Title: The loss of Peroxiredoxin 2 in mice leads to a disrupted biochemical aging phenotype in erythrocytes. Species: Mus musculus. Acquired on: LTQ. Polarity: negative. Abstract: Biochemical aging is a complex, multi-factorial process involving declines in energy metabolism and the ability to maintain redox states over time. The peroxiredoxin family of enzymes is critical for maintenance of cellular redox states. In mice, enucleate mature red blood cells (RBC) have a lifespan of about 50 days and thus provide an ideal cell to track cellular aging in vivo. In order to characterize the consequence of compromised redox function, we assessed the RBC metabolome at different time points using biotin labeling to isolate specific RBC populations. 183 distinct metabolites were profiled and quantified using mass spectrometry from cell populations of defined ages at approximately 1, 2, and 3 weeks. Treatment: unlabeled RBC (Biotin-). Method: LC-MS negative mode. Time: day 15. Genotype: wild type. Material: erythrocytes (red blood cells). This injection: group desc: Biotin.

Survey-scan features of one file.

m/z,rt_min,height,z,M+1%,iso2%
202.3,3.27,4.8e3,-,-,-
313.2,3.27,2.2e3,-,-,-
440.4,3.27,2.0e3,-,-,-
434.7,3.27,1.5e3,-,-,-
353.2,3.27,1.3e3,-,-,-
372.1,3.27,1.3e3,-,-,-
144.3,3.28,5.6e3,-,-,-
240.1,3.28,2.8e3,-,-,-
448.8,3.28,1.5e3,-,-,-
433.9,3.28,1.3e3,-,-,-
526.2,3.29,2.9e3,-,-,-
328.3,3.29,2.3e3,-,-,-
247.0,3.29,1.6e3,-,-,-
303.2,3.29,1.4e3,-,-,-
456.2,3.29,1.3e3,-,-,-
432.4,3.29,1.3e3,-,-,-
373.1,3.30,3.3e3,-,-,-
342.5,3.30,1.5e3,-,-,-
329.0,3.30,2.3e3,-,-,-
333.8,3.30,1.9e3,-,-,-
418.6,3.30,1.4e3,-,-,-
238.1,3.30,1.4e3,-,-,-
266.6,3.31,2.2e3,-,-,-
735.5,3.31,2.2e3,1,41,-
272.5,3.31,1.9e3,-,-,-
467.0,3.31,1.9e3,-,-,-
443.8,3.31,1.6e3,-,-,-
344.7,3.31,1.4e3,-,-,-
371.2,3.31,1.3e3,-,-,-
527.2,3.32,1.4e3,-,-,-
264.3,3.32,1.4e3,-,-,-
304.6,3.32,1.3e3,-,-,-
496.4,3.33,1.3e3,-,-,-
228.3,3.33,4.8e3,-,-,-
268.6,3.33,2.2e3,-,-,-
287.2,3.33,1.8e3,-,-,-
249.2,3.33,1.4e3,-,-,-
208.1,3.34,6.1e3,-,-,-
331.2,3.34,3.3e3,-,-,-
329.6,3.34,1.8e3,-,-,-
500.5,3.34,1.3e3,-,-,-
330.7,3.35,3.5e3,-,-,-
539.9,3.35,1.6e3,-,-,-
327.1,3.36,2.3e3,-,-,-
266.3,3.36,1.9e3,-,-,-
261.1,3.36,1.7e3,-,-,-
392.6,3.36,1.6e3,-,-,-
252.1,3.36,5.9e3,-,-,-
142.2,3.36,5.2e3,-,-,-
342.4,3.36,1.5e3,-,-,-
471.6,3.36,1.5e3,-,-,-
216.1,3.37,1.7e3,-,-,-
518.2,3.37,1.6e3,-,-,-
485.2,3.38,1.5e3,-,-,-
353.1,3.38,1.3e3,-,-,-
286.4,3.39,1.8e3,-,-,-
440.4,3.39,1.5e3,-,-,-
438.1,3.39,1.4e3,-,-,-
454.9,3.40,1.7e3,-,-,-
348.8,3.40,1.5e3,-,-,-
338.4,3.40,1.4e3,-,-,-
313.3,3.40,4.3e3,-,-,-
250.3,3.40,2.4e3,-,-,-
301.1,3.40,2.1e3,-,-,-
273.0,3.40,2.0e3,-,-,-
512.4,3.40,1.9e3,-,-,-
314.2,3.40,1.9e3,-,-,-
335.3,3.40,1.6e3,-,-,-
415.1,3.40,1.3e3,-,-,-
432.2,3.42,6.6e3,1,45,-
224.2,3.43,2.5e3,-,-,-
240.2,3.43,2.4e3,-,-,-
259.0,3.43,2.2e3,-,-,-
309.2,3.43,1.4e3,-,-,-
351.2,3.43,2.0e3,-,-,-
350.1,3.43,1.8e3,-,-,-
434.3,3.44,1.5e3,-,-,-
525.1,3.44,1.4e3,-,-,-
515.8,3.44,1.3e3,-,-,-
456.3,3.45,3.2e3,-,-,-
296.4,3.45,1.7e3,-,-,-
634.4,3.45,1.3e3,-,-,-
154.2,3.46,3.2e3,-,-,-
417.1,3.46,1.8e3,-,-,-
453.1,3.46,1.5e3,-,-,-
568.2,3.46,1.4e3,-,-,-
301.1,3.47,2.9e3,-,-,-
156.4,3.48,4.3e3,-,-,-
328.5,3.48,3.0e3,-,-,-
160.3,3.48,2.2e3,-,-,-
400.0,3.48,1.5e3,-,-,-
372.1,3.49,1.7e3,-,-,-
265.3,3.49,1.6e3,-,-,-
322.8,3.49,1.4e3,-,-,-
310.2,3.49,1.5e3,-,-,-
540.6,3.49,1.3e3,-,-,-
583.8,3.49,1.3e3,-,-,-
400.9,3.50,2.4e3,-,-,-
206.3,3.50,2.3e3,-,-,-
357.0,3.50,2.1e3,-,-,-
463.7,3.50,1.6e3,-,-,-
294.3,3.50,1.6e3,-,-,-
338.7,3.50,1.5e3,-,-,-
392.7,3.50,1.3e3,-,-,-
460.6,3.51,1.5e3,-,-,-
287.0,3.52,1.9e3,-,-,-
144.4,3.52,1.1e4,-,-,-
313.2,3.52,2.9e3,-,-,-
356.3,3.52,1.9e3,-,-,-
264.3,3.52,1.9e3,-,-,-
246.1,3.52,1.7e3,-,-,-
314.3,3.52,1.7e3,-,-,-
374.9,3.52,1.4e3,-,-,-
350.1,3.53,1.9e3,-,-,-
477.3,3.53,1.8e3,-,-,-
386.7,3.53,1.5e3,-,-,-
476.4,3.54,3.3e3,-,-,-
440.6,3.54,2.7e3,-,-,-
441.5,3.54,2.3e3,-,-,-
442.5,3.54,1.4e3,-,-,-
498.4,3.54,1.4e3,-,-,-
202.2,3.55,4.4e3,-,-,-
292.7,3.55,2.7e3,-,-,-
518.2,3.55,2.3e3,-,-,-
275.0,3.55,2.2e3,-,-,-
388.8,3.55,1.6e3,-,-,-
268.4,3.55,1.6e3,-,-,-
640.6,3.55,1.4e3,-,-,-
362.5,3.55,1.3e3,-,-,-
328.8,3.55,4.1e3,-,-,-
365.2,3.56,2.4e3,-,-,-
326.6,3.56,1.9e3,-,-,-
451.6,3.56,1.6e3,-,-,-
250.8,3.57,5.7e3,-,-,-
223.1,3.57,1.9e3,-,-,-
501.7,3.57,1.3e3,-,-,-
394.7,3.58,1.5e3,-,-,-
632.1,3.58,1.3e3,-,-,-
329.3,3.59,2.2e3,-,-,-
469.1,3.59,5.3e3,1,28,20
574.5,3.59,2.0e3,-,-,-
472.5,3.59,1.8e3,-,-,-
327.9,3.59,1.5e3,-,-,-
270.3,3.60,2.8e3,-,-,-
344.8,3.60,1.9e3,-,-,-
242.2,3.61,5.5e3,-,-,-
305.0,3.61,1.7e3,-,-,-
353.8,3.61,1.3e3,-,-,-
314.9,3.62,2.9e3,-,-,-
273.1,3.62,1.8e3,-,-,-
385.4,3.62,1.5e3,-,-,-
308.3,3.62,1.4e3,-,-,-
434.4,3.62,1.4e3,-,-,-
400.0,3.62,1.3e3,-,-,-
440.4,3.62,3.3e3,-,-,-
363.1,3.62,1.8e3,-,-,-
487.4,3.62,1.7e3,-,-,-
528.0,3.62,1.4e3,-,-,-
221.1,3.63,3.3e3,-,-,-
224.2,3.63,2.9e3,-,-,-
343.0,3.63,2.2e3,-,-,-
513.1,3.63,2.0e3,-,-,-
421.9,3.63,1.7e3,-,-,-
639.8,3.63,1.3e3,-,-,-
398.7,3.64,2.4e3,-,-,-
272.3,3.64,2.1e3,-,-,-
378.8,3.64,1.8e3,-,-,-
300.5,3.64,1.7e3,-,-,-
268.2,3.64,1.5e3,-,-,-
111.2,3.65,3.2e3,-,-,-
530.6,3.65,1.9e3,-,-,-
518.0,3.65,1.5e3,-,-,-
259.3,3.65,1.4e3,-,-,-
500.5,3.65,1.3e3,-,-,-
325.1,3.65,6.2e3,-,-,-
326.4,3.65,3.1e3,-,-,-
372.7,3.65,2.8e3,-,-,-
432.3,3.65,2.1e3,-,-,-
341.4,3.65,1.8e3,-,-,-
386.5,3.65,1.6e3,-,-,-
476.3,3.65,1.6e3,-,-,-
366.6,3.65,1.3e3,-,-,-
348.2,3.65,1.3e3,-,-,-
682.0,3.66,1.5e3,-,-,-
302.7,3.66,1.3e3,-,-,-
250.2,3.67,2.4e3,-,-,-
329.7,3.67,1.6e3,-,-,-
551.6,3.67,1.5e3,-,-,-
314.6,3.67,1.5e3,-,-,-
372.4,3.68,3.1e3,-,-,-
266.5,3.68,2.4e3,-,-,-
342.5,3.68,1.9e3,-,-,-
395.9,3.68,1.4e3,-,-,-
556.7,3.68,1.4e3,-,-,-
316.6,3.69,4.3e3,-,-,-
189.1,3.69,3.2e3,-,-,-
280.5,3.69,3.0e3,-,-,-
374.0,3.69,1.5e3,-,-,-
340.2,3.69,1.3e3,-,-,-
324.2,3.69,1.3e3,-,-,-
247.0,3.70,2.1e3,-,-,-
286.6,3.71,2.4e3,-,-,-
524.4,3.71,1.6e3,-,-,-
315.3,3.71,1.6e3,-,-,-
246.1,3.71,1.6e3,-,-,-
328.1,3.71,1.4e3,-,-,-
461.2,3.71,1.3e3,-,-,-
267.1,3.71,3.2e3,-,-,-
258.5,3.72,1.9e3,-,-,-
478.7,3.72,1.5e3,-,-,-
439.7,3.72,1.5e3,-,-,-
457.6,3.72,1.3e3,-,-,-
264.5,3.73,1.9e3,-,-,-
459.7,3.73,1.4e3,-,-,-
300.8,3.74,2.1e3,-,-,-
456.5,3.74,1.8e3,-,-,-
226.2,3.74,1.7e3,-,-,-
441.5,3.74,1.7e3,-,-,-
392.9,3.74,1.5e3,-,-,-
451.6,3.74,1.4e3,-,-,-
293.2,3.74,2.3e3,-,-,-
400.2,3.74,2.0e3,-,-,-
462.5,3.74,1.8e3,-,-,-
459.1,3.74,1.5e3,-,-,-
446.5,3.74,1.5e3,-,-,-
354.1,3.74,1.4e3,-,-,-
442.7,3.74,1.4e3,-,-,-
367.4,3.74,1.3e3,-,-,-
542.9,3.74,1.3e3,-,-,-
237.1,3.75,1.9e3,-,-,-
331.5,3.75,1.7e3,-,-,-
490.4,3.75,1.5e3,-,-,-
289.0,3.75,1.5e3,-,-,-
415.6,3.75,1.3e3,-,-,-
326.2,3.76,1.8e3,-,-,-
351.4,3.76,1.4e3,-,-,-
473.0,3.76,1.3e3,-,-,-
502.6,3.77,1.8e3,-,-,-
252.2,3.77,1.5e3,-,-,-
471.7,3.77,1.4e3,-,-,-
605.3,3.77,1.3e3,-,-,-
361.0,3.77,1.4e3,-,-,-
421.5,3.77,1.3e3,-,-,-
301.1,3.78,5.8e3,-,-,-
362.5,3.78,2.7e3,-,-,-
302.3,3.78,2.4e3,-,-,-
280.3,3.78,2.4e3,-,-,-
609.1,3.78,2.4e3,-,-,-
222.1,3.78,2.3e3,-,-,-
399.3,3.78,2.0e3,-,-,-
433.1,3.78,1.8e3,-,-,-
415.0,3.78,1.7e3,-,-,-
337.3,3.78,1.6e3,-,-,-
573.7,3.78,1.5e3,-,-,-
348.8,3.78,1.4e3,-,-,-
305.2,3.78,1.4e3,-,-,-
401.2,3.79,2.5e3,-,-,-
330.9,3.79,1.9e3,-,-,-
373.5,3.79,1.8e3,-,-,-
551.0,3.79,1.4e3,-,-,-
525.0,3.79,1.3e3,-,-,-
370.8,3.80,2.0e3,-,-,-
602.3,3.80,1.6e3,1,32,-
633.7,3.80,1.3e3,-,-,-
204.2,3.81,3.5e3,-,-,-
601.4,3.81,1.7e3,-,-,-
258.8,3.81,1.6e3,-,-,-
236.2,3.81,1.5e3,-,-,-
524.0,3.81,1.4e3,-,-,-
506.5,3.81,1.3e3,-,-,-
483.6,3.81,1.3e3,-,-,-
316.8,3.81,3.7e3,-,-,-
344.1,3.81,2.0e3,-,-,-
266.3,3.81,1.8e3,-,-,-
465.7,3.81,1.6e3,-,-,-
549.3,3.81,1.6e3,-,-,-
378.4,3.81,1.6e3,-,-,-
395.8,3.81,1.4e3,-,-,-
390.2,3.81,1.4e3,-,-,-
494.0,3.82,1.5e3,-,-,-
540.4,3.82,1.4e3,-,-,-
396.7,3.83,2.2e3,-,-,-
500.1,3.83,1.9e3,-,-,-
324.7,3.83,1.8e3,-,-,-
343.2,3.83,1.7e3,-,-,-
474.7,3.83,1.5e3,-,-,-
522.9,3.83,1.4e3,-,-,-
438.1,3.83,1.4e3,-,-,-
518.0,3.83,1.4e3,-,-,-
600.7,3.83,1.3e3,-,-,-
350.6,3.84,2.4e3,-,-,-
416.9,3.84,2.0e3,-,-,-
378.8,3.84,1.6e3,-,-,-
338.5,3.84,1.5e3,-,-,-
384.8,3.84,1.9e3,-,-,-
420.6,3.84,1.4e3,-,-,-
555.5,3.84,1.4e3,-,-,-
407.7,3.84,1.3e3,-,-,-
340.7,3.85,2.1e3,-,-,-
498.6,3.85,1.7e3,-,-,-
463.9,3.85,1.6e3,-,-,-
477.7,3.85,1.6e3,-,-,-
409.8,3.85,1.5e3,-,-,-
460.2,3.85,1.3e3,-,-,-
313.2,3.86,3.9e3,-,-,-
417.6,3.86,2.7e3,-,-,-
272.8,3.86,2.3e3,-,-,-
341.4,3.86,1.8e3,-,-,-
314.3,3.86,1.8e3,-,-,-
265.0,3.86,1.4e3,-,-,-
263.1,3.87,2.1e3,-,-,-
300.3,3.87,2.0e3,-,-,-
565.2,3.87,1.3e3,-,-,-
633.2,3.87,1.3e3,-,-,-
518.6,3.87,1.8e3,-,-,-
348.3,3.87,1.7e3,-,-,-
592.2,3.87,1.4e3,-,-,-
386.4,3.88,1.5e3,-,-,-
367.1,3.88,1.5e3,-,-,-
156.2,3.89,2.3e3,-,-,-
399.1,3.89,1.4e3,-,-,-
424.6,3.89,1.3e3,-,-,-
395.3,3.90,1.4e3,-,-,-
559.9,3.90,1.4e3,-,-,-
429.3,3.90,1.5e3,-,-,-
486.5,3.90,1.3e3,-,-,-
292.2,3.90,1.3e3,-,-,-
333.6,3.91,3.5e3,-,-,-
258.3,3.91,1.9e3,-,-,-
446.1,3.92,1.9e3,-,-,-
500.5,3.92,1.8e3,-,-,-
456.7,3.92,1.7e3,-,-,-
384.9,3.92,1.3e3,-,-,-
396.3,3.93,2.1e3,-,-,-
412.8,3.93,1.9e3,-,-,-
436.7,3.93,1.4e3,-,-,-
437.6,3.93,1.4e3,-,-,-
387.6,3.93,1.4e3,-,-,-
260.1,3.93,1.3e3,-,-,-
434.4,3.93,1.7e3,-,-,-
414.3,3.93,1.4e3,-,-,-
586.8,3.93,1.4e3,-,-,-
418.5,3.94,2.3e3,-,-,-
520.6,3.94,1.3e3,-,-,-
656.3,3.94,1.3e3,-,-,-
411.7,3.94,1.3e3,-,-,-
202.3,3.95,4.5e3,-,-,-
345.1,3.95,2.7e3,-,-,-
342.5,3.95,1.6e3,-,-,-
292.3,3.95,1.3e3,-,-,-
367.2,3.95,1.3e3,-,-,-
303.3,3.96,1.9e3,-,-,-
325.2,3.96,1.8e3,-,-,-
406.7,3.96,1.4e3,-,-,-
490.3,3.96,1.3e3,-,-,-
310.2,3.96,1.3e3,-,-,-
298.2,3.96,6.2e3,-,-,-
372.7,3.96,4.3e3,-,-,-
250.2,3.96,2.9e3,-,-,-
418.0,3.96,1.8e3,-,-,-
474.0,3.96,1.5e3,-,-,-
362.3,3.96,1.5e3,-,-,-
466.7,3.96,1.3e3,-,-,-
460.7,3.97,1.8e3,-,-,-
352.6,3.97,1.7e3,-,-,-
428.5,3.97,1.6e3,-,-,-
454.4,3.97,1.5e3,-,-,-
733.2,3.97,1.4e3,-,-,-
539.8,3.97,1.3e3,-,-,-
206.4,3.98,2.9e3,-,-,-
502.6,3.98,2.3e3,-,-,-
400.0,3.98,2.0e3,-,-,-
478.1,3.98,1.8e3,-,-,-
462.5,3.98,1.7e3,-,-,-
403.6,3.98,1.7e3,-,-,-
495.1,3.98,1.6e3,-,-,-
290.3,3.99,2.1e3,-,-,-
424.1,3.99,1.7e3,-,-,-
529.9,3.99,1.6e3,-,-,-
468.6,3.99,1.5e3,-,-,-
735.9,3.99,1.4e3,-,-,-
435.7,3.99,1.4e3,-,-,-
474.6,3.99,2.1e3,-,-,-
500.5,3.99,1.7e3,-,-,-
177.1,4.00,5.3e3,-,-,-
259.1,4.00,4.2e3,-,-,-
273.0,4.00,2.2e3,-,-,-
386.2,4.00,1.7e3,-,-,-
266.5,4.00,1.6e3,-,-,-
413.8,4.00,1.4e3,-,-,-
286.5,4.01,2.5e3,-,-,-
252.2,4.01,2.5e3,-,-,-
409.5,4.01,1.8e3,-,-,-
378.4,4.01,1.4e3,-,-,-
530.6,4.01,1.4e3,-,-,-
540.7,4.01,1.3e3,-,-,-
313.3,4.02,8.9e3,-,-,-
357.0,4.02,4.7e3,-,-,-
312.5,4.02,4.5e3,-,-,-
419.6,4.02,2.2e3,-,-,-
